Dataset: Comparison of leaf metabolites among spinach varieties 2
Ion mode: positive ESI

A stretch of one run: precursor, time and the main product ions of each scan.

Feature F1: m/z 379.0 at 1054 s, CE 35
310.0 : 33
311.0 : 100

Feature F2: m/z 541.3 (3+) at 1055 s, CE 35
491.5 : 12
498.1 : 4
509.9 : 6
525.9 : 8
583.0 : 2
736.9 : 100

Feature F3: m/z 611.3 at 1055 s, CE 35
195.1 : 14
366.2 : 14
397.3 : 45
398.3 : 88
399.4 : 19
437.2 : 13
448.3 : 41
449.2 : 100
450.2 : 21
578.3 : 33

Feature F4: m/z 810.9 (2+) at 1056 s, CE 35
665.9 : 9
680.1 : 52
722.5 : 12
736.6 : 100
737.5 : 10
787.8 : 8
788.5 : 11
793.2 : 9
1164.5 : 17
1165.6 : 9

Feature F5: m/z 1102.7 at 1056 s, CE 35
485.3 : 20
486.3 : 19
647.3 : 25
648.4 : 31
665.3 : 79
666.4 : 100
892.3 : 14
1043.6 : 9
1044.4 : 27
1084.5 : 63

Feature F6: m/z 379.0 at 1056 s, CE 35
310.0 : 30
311.0 : 100

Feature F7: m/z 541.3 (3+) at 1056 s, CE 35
482.4 : 4
491.6 : 17
498.1 : 3
510.0 : 10
525.8 : 4
583.0 : 2
680.2 : 4
736.8 : 100
737.5 : 15

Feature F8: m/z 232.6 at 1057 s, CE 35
143.1 : 35
171.1 : 100
172.0 : 6
189.5 : 5
191.4 : 20
192.1 : 26
204.3 : 4
209.9 : 7
215.2 : 11
217.8 : 10

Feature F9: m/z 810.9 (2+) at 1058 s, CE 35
666.2 : 23
680.1 : 81
680.8 : 10
722.6 : 24
736.4 : 100
737.1 : 64
787.9 : 16
788.5 : 13
1164.5 : 24
1165.5 : 15

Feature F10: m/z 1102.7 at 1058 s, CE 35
485.3 : 26
486.3 : 24
647.3 : 39
648.3 : 23
665.3 : 100
666.3 : 86
892.4 : 16
1044.4 : 27
1083.5 : 11
1084.7 : 47

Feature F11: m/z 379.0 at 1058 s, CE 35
310.0 : 33
311.0 : 100

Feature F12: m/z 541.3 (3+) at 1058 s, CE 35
405.2 : 2
482.4 : 3
491.6 : 22
498.2 : 6
509.9 : 9
525.9 : 9
680.3 : 6
680.9 : 2
736.8 : 100
737.4 : 16

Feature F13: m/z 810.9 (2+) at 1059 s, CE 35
666.1 : 22
679.9 : 49
680.6 : 47
722.7 : 23
736.3 : 100
737.0 : 84
788.1 : 28
1065.5 : 14
1164.5 : 27
1165.5 : 17

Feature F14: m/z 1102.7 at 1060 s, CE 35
485.3 : 17
486.3 : 13
608.5 : 13
647.3 : 25
648.3 : 29
665.3 : 83
666.4 : 100
892.4 : 10
1044.5 : 24
1084.7 : 36

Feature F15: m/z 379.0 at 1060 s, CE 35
310.0 : 31
311.0 : 100

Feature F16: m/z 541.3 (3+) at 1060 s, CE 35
482.2 : 3
491.6 : 14
498.0 : 5
509.4 : 2
510.1 : 7
525.9 : 8
583.1 : 4
680.2 : 4
736.4 : 19
737.0 : 100

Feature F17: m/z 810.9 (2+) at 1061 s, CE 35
666.1 : 14
680.1 : 48
722.4 : 8
736.6 : 100
737.4 : 14
788.3 : 22
793.3 : 8
1065.5 : 9
1164.5 : 17
1165.6 : 8

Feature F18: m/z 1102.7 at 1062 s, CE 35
485.3 : 16
486.3 : 14
647.4 : 26
648.3 : 21
665.4 : 100
666.4 : 69
892.6 : 12
1044.4 : 18
1083.6 : 17
1084.6 : 35

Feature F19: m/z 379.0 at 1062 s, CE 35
310.0 : 30
311.0 : 100

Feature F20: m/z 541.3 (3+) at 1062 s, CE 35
491.6 : 14
498.1 : 6
510.0 : 9
525.9 : 9
582.7 : 2
680.3 : 4
736.8 : 100
737.5 : 13

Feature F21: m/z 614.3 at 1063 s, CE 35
401.4 : 19
448.3 : 32
492.9 : 38
522.3 : 16
566.8 : 26
584.7 : 17
585.3 : 15
591.4 : 19
596.1 : 100
597.0 : 38

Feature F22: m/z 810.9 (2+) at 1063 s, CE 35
666.5 : 6
680.1 : 51
722.6 : 13
727.7 : 7
736.6 : 100
737.5 : 10
788.1 : 15
1065.4 : 9
1164.5 : 18
1165.5 : 9

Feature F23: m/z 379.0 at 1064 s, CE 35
310.0 : 34
311.0 : 100

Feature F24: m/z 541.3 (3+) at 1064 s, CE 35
491.6 : 13
498.4 : 2
509.9 : 7
525.5 : 3
526.2 : 4
680.3 : 5
737.0 : 100

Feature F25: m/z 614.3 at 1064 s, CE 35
400.4 : 37
452.2 : 28
457.2 : 23
527.5 : 41
538.8 : 25
546.2 : 27
567.4 : 30
571.8 : 30
596.6 : 100
601.7 : 31

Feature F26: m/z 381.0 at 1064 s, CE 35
312.0 : 31
313.0 : 100

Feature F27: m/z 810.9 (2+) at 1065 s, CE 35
666.1 : 25
680.2 : 92
722.7 : 24
736.3 : 100
737.0 : 98
788.1 : 32
793.7 : 14
1065.5 : 13
1164.6 : 33
1165.7 : 21

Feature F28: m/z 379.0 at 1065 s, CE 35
310.1 : 38
311.0 : 100

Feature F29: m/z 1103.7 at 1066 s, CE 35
486.3 : 15
487.3 : 19
608.4 : 15
648.3 : 21
665.2 : 39
666.3 : 100
667.4 : 55
893.5 : 14
1045.7 : 30
1085.6 : 45

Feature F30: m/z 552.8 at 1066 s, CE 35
425.9 : 46
439.0 : 24
451.0 : 25
457.1 : 45
475.0 : 23
480.7 : 29
519.9 : 34
534.4 : 26
538.5 : 34
541.6 : 100

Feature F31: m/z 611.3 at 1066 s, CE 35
195.1 : 14
366.3 : 12
397.4 : 49
398.3 : 100
399.3 : 17
437.2 : 13
448.3 : 42
449.2 : 98
450.2 : 18
578.3 : 32

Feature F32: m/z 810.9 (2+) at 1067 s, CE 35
666.1 : 23
679.8 : 60
680.5 : 40
722.7 : 25
736.3 : 100
737.0 : 84
788.1 : 25
1065.5 : 13
1164.6 : 29
1165.5 : 16

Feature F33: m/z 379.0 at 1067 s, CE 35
310.0 : 30
311.0 : 100

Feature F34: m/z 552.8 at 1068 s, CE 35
425.8 : 56
436.9 : 63
457.0 : 60
466.5 : 53
481.1 : 85
496.0 : 56
533.8 : 100
535.1 : 37
539.7 : 53
541.5 : 76

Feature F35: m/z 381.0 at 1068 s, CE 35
312.0 : 29
313.0 : 100

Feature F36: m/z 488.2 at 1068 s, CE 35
175.2 : 45
193.2 : 80
211.1 : 92
229.0 : 39
291.1 : 100
309.1 : 56
325.4 : 22
326.2 : 23
373.2 : 65
390.9 : 29

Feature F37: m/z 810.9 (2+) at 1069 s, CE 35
666.1 : 13
680.1 : 53
722.6 : 16
736.6 : 100
737.5 : 12
787.9 : 12
788.5 : 9
1065.5 : 8
1164.6 : 16
1165.6 : 9

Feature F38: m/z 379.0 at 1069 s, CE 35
310.0 : 31
311.0 : 100

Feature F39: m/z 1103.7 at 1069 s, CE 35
486.4 : 22
487.4 : 29
648.2 : 29
649.3 : 28
665.3 : 42
666.3 : 95
667.4 : 100
893.5 : 19
1045.6 : 25
1085.6 : 75

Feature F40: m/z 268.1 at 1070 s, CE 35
222.1 : 100
250.0 : 82

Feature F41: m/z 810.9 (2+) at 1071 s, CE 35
666.1 : 25
680.1 : 93
722.6 : 22
736.4 : 100
737.0 : 84
788.1 : 28
793.6 : 14
1065.5 : 14
1164.6 : 29
1165.6 : 18

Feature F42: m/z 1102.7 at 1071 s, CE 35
485.3 : 18
486.3 : 16
608.3 : 11
647.3 : 29
648.3 : 18
665.3 : 100
666.5 : 72
1044.5 : 18
1083.6 : 15
1084.6 : 35

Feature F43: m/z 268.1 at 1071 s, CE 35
222.1 : 100
250.1 : 72

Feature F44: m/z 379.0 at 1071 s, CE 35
310.0 : 39
311.0 : 100

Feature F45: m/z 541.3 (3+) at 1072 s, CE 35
482.2 : 2
491.6 : 13
498.3 : 3
510.0 : 7
526.1 : 11
680.4 : 6
736.8 : 100
737.4 : 13

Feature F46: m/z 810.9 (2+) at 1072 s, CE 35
666.1 : 22
680.1 : 86
722.6 : 23
736.4 : 100
737.0 : 71
788.2 : 33
793.2 : 12
1065.4 : 14
1164.6 : 27
1165.6 : 14

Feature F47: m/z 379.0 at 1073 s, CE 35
310.0 : 31
311.0 : 100

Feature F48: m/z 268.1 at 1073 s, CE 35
222.1 : 100
250.0 : 75

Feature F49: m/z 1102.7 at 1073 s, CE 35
485.3 : 19
486.3 : 19
647.3 : 27
648.4 : 23
665.3 : 100
666.3 : 74
892.5 : 11
1044.6 : 23
1083.6 : 14
1084.7 : 35

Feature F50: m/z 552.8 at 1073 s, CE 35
425.8 : 77
519.9 : 39
527.7 : 41
532.1 : 40
533.3 : 43
534.0 : 39
535.6 : 54
538.6 : 100
541.6 : 79
542.3 : 47

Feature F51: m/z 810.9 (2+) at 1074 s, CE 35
665.9 : 9
679.8 : 29
680.4 : 26
723.1 : 10
736.6 : 100
737.4 : 11
787.9 : 14
788.7 : 11
1164.6 : 21
1165.5 : 10

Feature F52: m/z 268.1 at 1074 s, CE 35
222.1 : 100
250.0 : 73

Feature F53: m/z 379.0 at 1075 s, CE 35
310.0 : 42
311.0 : 100

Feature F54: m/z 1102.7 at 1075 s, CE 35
485.3 : 22
486.3 : 17
647.3 : 33
648.4 : 22
665.3 : 100
666.3 : 59
1043.5 : 12
1044.5 : 18
1083.7 : 21
1084.7 : 29

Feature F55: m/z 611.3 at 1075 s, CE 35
195.1 : 14
366.3 : 11
397.3 : 41
398.3 : 88
399.3 : 21
437.2 : 13
448.2 : 40
449.2 : 100
450.3 : 24
578.3 : 27

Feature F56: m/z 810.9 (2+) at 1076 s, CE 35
666.1 : 13
679.8 : 27
680.5 : 20
722.8 : 11
736.6 : 100
787.9 : 9
788.7 : 8
1065.5 : 8
1164.5 : 15
1165.6 : 9

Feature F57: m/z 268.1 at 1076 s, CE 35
222.1 : 100
250.0 : 73

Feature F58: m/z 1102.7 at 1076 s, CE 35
485.3 : 16
486.3 : 16
647.3 : 29
648.3 : 18
665.3 : 100
666.3 : 51
1043.5 : 12
1044.6 : 10
1083.6 : 16
1084.7 : 26

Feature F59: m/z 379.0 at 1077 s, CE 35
310.0 : 30
311.0 : 100

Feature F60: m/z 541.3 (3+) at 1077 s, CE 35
491.6 : 14
498.0 : 4
509.9 : 10
525.8 : 6
583.2 : 2
680.1 : 4
736.8 : 100
